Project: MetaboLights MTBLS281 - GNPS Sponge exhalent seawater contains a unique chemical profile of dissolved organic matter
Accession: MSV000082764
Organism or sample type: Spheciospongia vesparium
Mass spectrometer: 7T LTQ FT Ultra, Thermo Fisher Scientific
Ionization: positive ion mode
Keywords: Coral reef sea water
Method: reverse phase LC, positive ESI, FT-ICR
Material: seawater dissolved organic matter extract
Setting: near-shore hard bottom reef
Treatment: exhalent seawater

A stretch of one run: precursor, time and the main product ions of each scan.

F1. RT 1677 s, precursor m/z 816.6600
strong (>30%): 758.479 798.384 726.486 526.362
medium (5-30%): 322.038 736.300 499.303 507.737 414.954 505.199

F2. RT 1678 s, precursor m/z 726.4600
strong (>30%): 431.036
medium (5-30%): 708.127 708.949 683.141 432.110 449.390 598.206 448.714 598.903 683.785

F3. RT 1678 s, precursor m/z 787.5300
strong (>30%): 664.295 769.626 659.372 769.077 750.826 608.366 743.398
medium (5-30%): 705.327 363.196 453.240

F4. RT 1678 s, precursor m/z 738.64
strong (>30%): 720.359 721.366
medium (5-30%): 611.292 696.637 368.656 694.349 695.405 692.111 722.260 679.215

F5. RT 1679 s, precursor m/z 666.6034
strong (>30%): 648.199 610.287 649.355 622.411 602.444 630.453 520.214 570.423 554.312
medium (5-30%): 369.215

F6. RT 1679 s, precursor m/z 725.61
strong (>30%): 431.186 707.279
medium (5-30%): 597.355 473.434 258.135 689.237 461.238 472.350 445.303 635.231

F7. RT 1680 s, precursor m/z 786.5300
strong (>30%): 663.406
medium (5-30%): 769.142 658.105 768.409 725.806 728.641 452.971 385.135 508.278 767.882

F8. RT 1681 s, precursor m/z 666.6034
strong (>30%): 649.326
medium (5-30%): 623.281 539.276 650.574 650.036 563.508 637.203 631.629 516.271 332.228

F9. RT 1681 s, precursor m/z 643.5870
strong (>30%): 625.275 626.202 599.452 607.169
medium (5-30%): 613.421 515.194 470.197 583.314 518.215 605.420

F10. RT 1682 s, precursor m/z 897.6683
strong (>30%): 837.677 769.417 879.099 704.554 880.106 422.321 770.122 471.286 838.821 865.484

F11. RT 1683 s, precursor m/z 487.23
strong (>30%): 367.261 469.094
medium (5-30%): 407.300 368.278 443.152 468.171 470.159 441.249 459.243 408.241

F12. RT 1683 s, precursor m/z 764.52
strong (>30%): 746.486 636.292 721.292 720.163
medium (5-30%): 628.457 728.161 747.257 403.214 385.755 353.146

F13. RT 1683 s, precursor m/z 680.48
strong (>30%): 662.353 663.203 634.409 661.644
medium (5-30%): 678.926 451.288 620.048 305.359 616.510 369.146

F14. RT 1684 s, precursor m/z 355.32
strong (>30%): 313.197 314.210 331.080
medium (5-30%): 332.120 295.227 337.153 296.156
weak (<5%): 338.161 312.243 327.055

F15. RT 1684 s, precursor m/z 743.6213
strong (>30%): 725.505 616.511
medium (5-30%): 699.356 615.460 707.521 687.445 724.976 721.985 514.400 714.359

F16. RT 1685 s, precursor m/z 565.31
strong (>30%): 385.287 464.989
medium (5-30%): 547.260
weak (<5%): 521.418 505.223 529.146 546.322 519.339 548.000 405.164

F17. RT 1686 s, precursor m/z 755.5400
strong (>30%): 696.352
medium (5-30%): 695.328 572.550 719.287 549.596 571.498 399.051 737.677 483.082 519.064

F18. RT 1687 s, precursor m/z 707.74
strong (>30%): 689.245 663.302 579.305 679.320 671.334 665.258 580.316 689.834
medium (5-30%): 432.408 681.145

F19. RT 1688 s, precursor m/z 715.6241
strong (>30%): 697.231 587.398 698.354
medium (5-30%): 679.288 369.018 656.501 687.305 671.524 588.183 657.593

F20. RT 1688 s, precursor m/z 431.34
strong (>30%): 413.229
medium (5-30%): 414.190 362.816 387.144 385.153 388.176 372.105 389.231 371.160 403.338

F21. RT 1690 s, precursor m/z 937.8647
strong (>30%): 919.005 580.346 809.307 545.341 533.228 543.175 549.319 425.267 686.361 538.337

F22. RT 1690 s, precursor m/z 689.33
strong (>30%): 671.481 561.381
medium (5-30%): 644.342 621.347 670.283 645.310 523.847 652.864 533.614 609.105

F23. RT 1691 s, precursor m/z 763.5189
strong (>30%): 745.391 745.959 735.434 635.319
medium (5-30%): 663.359 637.216 727.005 717.237 359.221 443.359

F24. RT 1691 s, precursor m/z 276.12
strong (>30%): 258.140
medium (5-30%): 248.201 230.140 232.118 259.082 217.084 257.182 215.980 190.052 234.227

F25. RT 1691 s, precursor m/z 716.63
strong (>30%): 698.265 689.057 672.397 589.343 699.212 481.194 657.363 360.149
medium (5-30%): 595.324 342.304

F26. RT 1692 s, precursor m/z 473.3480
strong (>30%): 413.218 431.243 455.230
medium (5-30%): 456.252 430.240 429.296 412.657 443.161
weak (<5%): 411.159 454.339

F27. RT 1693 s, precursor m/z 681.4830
strong (>30%): 663.435
medium (5-30%): 664.146 645.394 637.187 495.174 535.175 389.346 403.146 639.731 369.157

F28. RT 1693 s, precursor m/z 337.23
strong (>30%): 319.113 320.152
medium (5-30%): 309.200 278.084 292.182 293.057 295.079 277.114 279.115 294.232

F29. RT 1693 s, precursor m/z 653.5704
strong (>30%): 653.575 636.360
medium (5-30%): 383.400 384.161 608.756 637.383 201.135 527.311 351.278 572.326

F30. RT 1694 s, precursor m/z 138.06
strong (>30%): 96.965 109.970 95.958
medium (5-30%): 120.916 119.930 110.956 94.952
weak (<5%): 55.940 85.116 133.113

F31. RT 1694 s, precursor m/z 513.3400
strong (>30%): 495.150 441.208 496.178 469.241
medium (5-30%): 295.039 453.200 468.410 470.187 241.158 485.316

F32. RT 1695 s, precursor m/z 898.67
strong (>30%): 898.669
medium (5-30%): 880.169
weak (<5%): 588.098 883.500 613.450 588.626 413.193 852.569 448.327 467.290

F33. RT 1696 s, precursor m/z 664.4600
strong (>30%): 608.222 607.268 552.244
medium (5-30%): 551.201 496.287
weak (<5%): 495.202 646.332 608.849 647.244 583.297

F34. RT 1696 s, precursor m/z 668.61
strong (>30%): 650.316 651.320 625.334
medium (5-30%): 627.306 633.241 541.406 350.284 632.088 540.269 637.182

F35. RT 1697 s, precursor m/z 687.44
strong (>30%): 669.246 559.413 668.534 650.867 669.761 641.712 659.289 643.396
medium (5-30%): 612.419 326.203

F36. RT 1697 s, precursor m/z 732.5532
strong (>30%): 714.122 714.679 696.244 409.967 341.277 604.079 715.389
medium (5-30%): 686.268 528.100 478.396

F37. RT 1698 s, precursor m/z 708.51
strong (>30%): 663.264
medium (5-30%): 607.270 690.380
weak (<5%): 581.168 681.123 664.383 691.282 680.381 648.334 676.537

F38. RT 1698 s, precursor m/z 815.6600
strong (>30%): 757.362 687.369 773.434 797.446
medium (5-30%): 769.093 771.612 479.000 777.624 779.209 541.132

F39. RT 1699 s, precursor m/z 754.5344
strong (>30%): 695.377
medium (5-30%): 736.263 571.501 626.941
weak (<5%): 710.288 672.064 719.463 622.212 686.382 726.291

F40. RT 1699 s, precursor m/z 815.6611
strong (>30%): 758.345 798.119
medium (5-30%): 798.681 726.415 688.471 629.190 489.257 660.365 774.489 656.475

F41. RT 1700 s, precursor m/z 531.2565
strong (>30%): 411.271
medium (5-30%): 451.364 412.295 513.230 512.325 452.332 486.200
weak (<5%): 427.247 514.345 487.160

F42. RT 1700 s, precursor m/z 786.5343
strong (>30%): 659.152 664.266
medium (5-30%): 531.343 769.334 663.112 745.550 743.131 751.347 373.187 355.372

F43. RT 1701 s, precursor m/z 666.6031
strong (>30%): 610.279 649.077 609.240 648.214 602.315 554.157
medium (5-30%): 552.878 603.183 503.505 623.333

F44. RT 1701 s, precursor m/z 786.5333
strong (>30%): 663.309
medium (5-30%): 607.301 659.216 768.275 744.753 683.338 726.338 750.375
weak (<5%): 740.019 684.282

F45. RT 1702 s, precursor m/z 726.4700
strong (>30%): 431.012 432.180
medium (5-30%): 708.276 449.161 682.740 690.245 445.304 666.313 683.346 370.006

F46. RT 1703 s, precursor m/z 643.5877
strong (>30%): 625.391 626.204 515.421 600.482
medium (5-30%): 599.237 583.303 615.259 574.503 469.113 607.192

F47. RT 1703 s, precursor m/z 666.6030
strong (>30%): 649.422 631.481 539.382 650.373 639.339 623.225
medium (5-30%): 622.334 507.170 357.283 580.203

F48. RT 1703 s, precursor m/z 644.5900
strong (>30%): 626.407 627.324 600.372
medium (5-30%): 601.311 599.019 608.238 582.423 584.543 517.349 585.261

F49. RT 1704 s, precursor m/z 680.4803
strong (>30%): 663.161 662.282 637.279 621.429 551.358
medium (5-30%): 552.574 431.393 623.148 535.395 407.080

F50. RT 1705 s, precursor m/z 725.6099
strong (>30%): 431.194 449.109
medium (5-30%): 707.334 689.135 708.406 681.278 531.404 473.278 645.227 682.965

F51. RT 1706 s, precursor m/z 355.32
strong (>30%): 313.152 314.191
medium (5-30%): 331.155 332.051 295.117 296.217
weak (<5%): 337.144 338.157 128.962 110.994

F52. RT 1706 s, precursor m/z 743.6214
strong (>30%): 725.497
medium (5-30%): 615.611 699.276 614.917 664.456 685.177 579.340 487.482 663.306 403.302

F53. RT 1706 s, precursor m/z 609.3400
strong (>30%): 429.249
medium (5-30%): 591.218
weak (<5%): 565.371 592.421 549.371 582.107 590.435 508.820 573.199 512.408

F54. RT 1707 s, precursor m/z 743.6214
strong (>30%): 726.628 617.367 726.093 490.150 616.472 354.002 712.373 716.494 658.502 727.312

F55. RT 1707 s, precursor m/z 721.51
strong (>30%): 703.281 677.264 593.303
medium (5-30%): 443.161 614.072 661.305 389.237 355.120 459.506 665.096

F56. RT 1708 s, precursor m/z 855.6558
strong (>30%): 837.478 727.426 819.346 650.572 389.162 485.485 495.305 795.199 811.255 827.808

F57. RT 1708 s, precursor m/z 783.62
strong (>30%): 765.511 655.191
medium (5-30%): 739.300 446.319 598.042 661.387 766.227 527.390 737.667 611.694

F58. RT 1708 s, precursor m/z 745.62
strong (>30%): 617.468 727.536 717.452 489.206 437.216 701.497 616.916 287.134 429.176 388.253

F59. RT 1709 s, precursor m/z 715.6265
strong (>30%): 697.393 671.232 586.988 587.563 687.312 672.347
medium (5-30%): 357.078 569.335 655.387 657.181

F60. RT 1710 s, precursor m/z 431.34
strong (>30%): 413.241
medium (5-30%): 414.161 387.148 403.281 362.832 388.133 389.080 369.024 386.067 385.068
